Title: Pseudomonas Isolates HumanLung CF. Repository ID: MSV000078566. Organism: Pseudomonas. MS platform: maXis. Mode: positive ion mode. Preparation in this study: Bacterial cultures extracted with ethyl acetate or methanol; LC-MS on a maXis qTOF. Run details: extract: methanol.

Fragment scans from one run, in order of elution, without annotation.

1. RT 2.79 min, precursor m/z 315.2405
m/z = 91.0527 | rel_int = 0.800; m/z = 105.1249 | rel_int = 0.783; m/z = 127.0339 | rel_int = 0.850; m/z = 144.0411 | rel_int = 0.800; m/z = 187.1137 | rel_int = 0.866; m/z = 195.1117 | rel_int = 0.783; m/z = 196.1107 | rel_int = 0.833; m/z = 239.1545 | rel_int = 0.800; m/z = 244.2676 | rel_int = 0.833; m/z = 275.1172 | rel_int = 0.800; m/z = 280.0929 | rel_int = 0.967; m/z = 281.1261 | rel_int = 0.800; m/z = 313.1761 | rel_int = 1.000; m/z = 313.2106 | rel_int = 0.916

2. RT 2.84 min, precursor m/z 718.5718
m/z = 188.1085 | rel_int = 0.154; m/z = 229.1539 | rel_int = 0.140; m/z = 247.2400 | rel_int = 0.123; m/z = 554.3243 | rel_int = 0.109; m/z = 575.5023 | rel_int = 0.161; m/z = 577.5178 | rel_int = 1.000; m/z = 578.1971 | rel_int = 0.116; m/z = 578.5179 | rel_int = 0.333; m/z = 620.3622 | rel_int = 0.114; m/z = 629.2193 | rel_int = 0.118; m/z = 699.2503 | rel_int = 0.113; m/z = 716.3882 | rel_int = 0.121; m/z = 716.5250 | rel_int = 0.133; m/z = 716.8925 | rel_int = 0.137

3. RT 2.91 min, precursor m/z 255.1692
m/z = 109.0138 | rel_int = 0.303; m/z = 123.0804 | rel_int = 0.264; m/z = 141.0932 | rel_int = 0.264; m/z = 168.0780 | rel_int = 0.258; m/z = 172.9702 | rel_int = 0.298; m/z = 205.0057 | rel_int = 0.270; m/z = 209.0478 | rel_int = 0.309; m/z = 214.2200 | rel_int = 0.331; m/z = 220.1516 | rel_int = 0.275; m/z = 221.1564 | rel_int = 0.309; m/z = 223.1106 | rel_int = 0.298; m/z = 227.1676 | rel_int = 0.315; m/z = 239.0840 | rel_int = 0.264; m/z = 253.1776 | rel_int = 1.000

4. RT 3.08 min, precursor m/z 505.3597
m/z = 193.1548 | rel_int = 0.554; m/z = 206.1153 | rel_int = 0.616; m/z = 219.0753 | rel_int = 0.831; m/z = 270.9979 | rel_int = 0.600; m/z = 277.0977 | rel_int = 0.677; m/z = 286.1962 | rel_int = 0.554; m/z = 368.1934 | rel_int = 0.569; m/z = 417.0385 | rel_int = 0.585; m/z = 432.0709 | rel_int = 0.692; m/z = 447.2137 | rel_int = 0.600; m/z = 456.1186 | rel_int = 1.000; m/z = 461.9500 | rel_int = 0.569; m/z = 466.7389 | rel_int = 0.677; m/z = 475.2277 | rel_int = 0.554

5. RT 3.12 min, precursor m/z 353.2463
m/z = 151.0932 | rel_int = 0.323; m/z = 153.0585 | rel_int = 0.329; m/z = 174.1311 | rel_int = 0.380; m/z = 189.0510 | rel_int = 0.386; m/z = 220.1897 | rel_int = 0.329; m/z = 266.1395 | rel_int = 0.367; m/z = 278.9187 | rel_int = 0.329; m/z = 300.9074 | rel_int = 0.329; m/z = 334.1877 | rel_int = 0.348; m/z = 335.2324 | rel_int = 0.373; m/z = 339.1269 | rel_int = 0.342; m/z = 351.1905 | rel_int = 0.494; m/z = 351.2174 | rel_int = 1.000; m/z = 351.2866 | rel_int = 0.449

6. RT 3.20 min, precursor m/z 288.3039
m/z = 80.0232 | rel_int = 0.462; m/z = 113.0599 | rel_int = 0.386; m/z = 123.9603 | rel_int = 0.462; m/z = 135.1032 | rel_int = 0.429; m/z = 140.1084 | rel_int = 0.740; m/z = 160.1289 | rel_int = 0.395; m/z = 160.9735 | rel_int = 0.445; m/z = 172.9491 | rel_int = 0.470; m/z = 189.0346 | rel_int = 0.395; m/z = 219.9566 | rel_int = 0.420; m/z = 220.0008 | rel_int = 0.454; m/z = 222.2761 | rel_int = 0.429; m/z = 266.0913 | rel_int = 0.462; m/z = 273.2171 | rel_int = 1.000

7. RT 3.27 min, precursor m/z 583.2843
m/z = 134.0600 | rel_int = 0.659; m/z = 167.1069 | rel_int = 0.648; m/z = 192.0998 | rel_int = 0.727; m/z = 203.1524 | rel_int = 0.682; m/z = 221.8610 | rel_int = 0.727; m/z = 280.1479 | rel_int = 0.739; m/z = 304.1180 | rel_int = 1.000; m/z = 312.0671 | rel_int = 0.591; m/z = 314.1336 | rel_int = 0.693; m/z = 343.1231 | rel_int = 0.863; m/z = 402.1795 | rel_int = 0.614; m/z = 495.2451 | rel_int = 0.739; m/z = 550.2239 | rel_int = 0.943; m/z = 561.2512 | rel_int = 0.773

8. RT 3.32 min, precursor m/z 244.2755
m/z = 111.0843 | rel_int = 0.804; m/z = 132.0748 | rel_int = 0.857; m/z = 144.9333 | rel_int = 0.697; m/z = 144.9935 | rel_int = 0.804; m/z = 151.9334 | rel_int = 0.822; m/z = 184.0539 | rel_int = 0.822; m/z = 199.1288 | rel_int = 0.804; m/z = 203.0136 | rel_int = 0.625; m/z = 223.0838 | rel_int = 0.857; m/z = 226.1861 | rel_int = 1.000; m/z = 242.0186 | rel_int = 0.679; m/z = 242.1703 | rel_int = 0.625

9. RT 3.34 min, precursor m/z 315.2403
m/z = 158.1011 | rel_int = 0.451; m/z = 170.0076 | rel_int = 0.459; m/z = 195.1367 | rel_int = 0.394; m/z = 211.9863 | rel_int = 0.369; m/z = 241.1154 | rel_int = 0.508; m/z = 253.0076 | rel_int = 0.377; m/z = 258.1924 | rel_int = 0.385; m/z = 269.8526 | rel_int = 0.394; m/z = 275.1304 | rel_int = 0.451; m/z = 276.1577 | rel_int = 0.442; m/z = 277.1828 | rel_int = 0.451; m/z = 279.2345 | rel_int = 0.385; m/z = 313.2086 | rel_int = 1.000; m/z = 313.2422 | rel_int = 0.467

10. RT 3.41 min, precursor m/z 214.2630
m/z = 70.9150 | rel_int = 0.825; m/z = 74.0862 | rel_int = 0.930; m/z = 120.1599 | rel_int = 0.771; m/z = 126.0916 | rel_int = 0.807; m/z = 130.0907 | rel_int = 0.789; m/z = 131.0797 | rel_int = 0.789; m/z = 133.9840 | rel_int = 0.807; m/z = 147.0005 | rel_int = 0.982; m/z = 158.0612 | rel_int = 1.000; m/z = 168.8708 | rel_int = 1.000; m/z = 174.9882 | rel_int = 0.877; m/z = 179.1420 | rel_int = 0.789; m/z = 183.0884 | rel_int = 0.807; m/z = 210.1683 | rel_int = 0.842

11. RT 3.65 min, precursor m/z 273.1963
m/z = 133.0047 | rel_int = 0.818; m/z = 140.1094 | rel_int = 0.782; m/z = 141.0837 | rel_int = 0.745; m/z = 190.9490 | rel_int = 0.782; m/z = 211.9980 | rel_int = 0.764; m/z = 213.0800 | rel_int = 0.873; m/z = 218.1399 | rel_int = 1.000; m/z = 234.2753 | rel_int = 0.782; m/z = 240.0940 | rel_int = 0.727; m/z = 252.8528 | rel_int = 0.873; m/z = 257.7356 | rel_int = 0.709; m/z = 270.2713 | rel_int = 0.745; m/z = 271.1224 | rel_int = 0.782; m/z = 271.1945 | rel_int = 0.782

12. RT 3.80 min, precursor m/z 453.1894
m/z = 77.9000 | rel_int = 0.085; m/z = 109.1240 | rel_int = 0.098; m/z = 217.0658 | rel_int = 0.080; m/z = 268.0811 | rel_int = 0.121; m/z = 309.2340 | rel_int = 0.087; m/z = 311.1999 | rel_int = 0.093; m/z = 311.2563 | rel_int = 1.000; m/z = 312.2632 | rel_int = 0.256; m/z = 313.2037 | rel_int = 0.093; m/z = 380.6979 | rel_int = 0.089; m/z = 393.4703 | rel_int = 0.089; m/z = 413.2726 | rel_int = 0.085; m/z = 448.8479 | rel_int = 0.087; m/z = 451.2070 | rel_int = 0.083
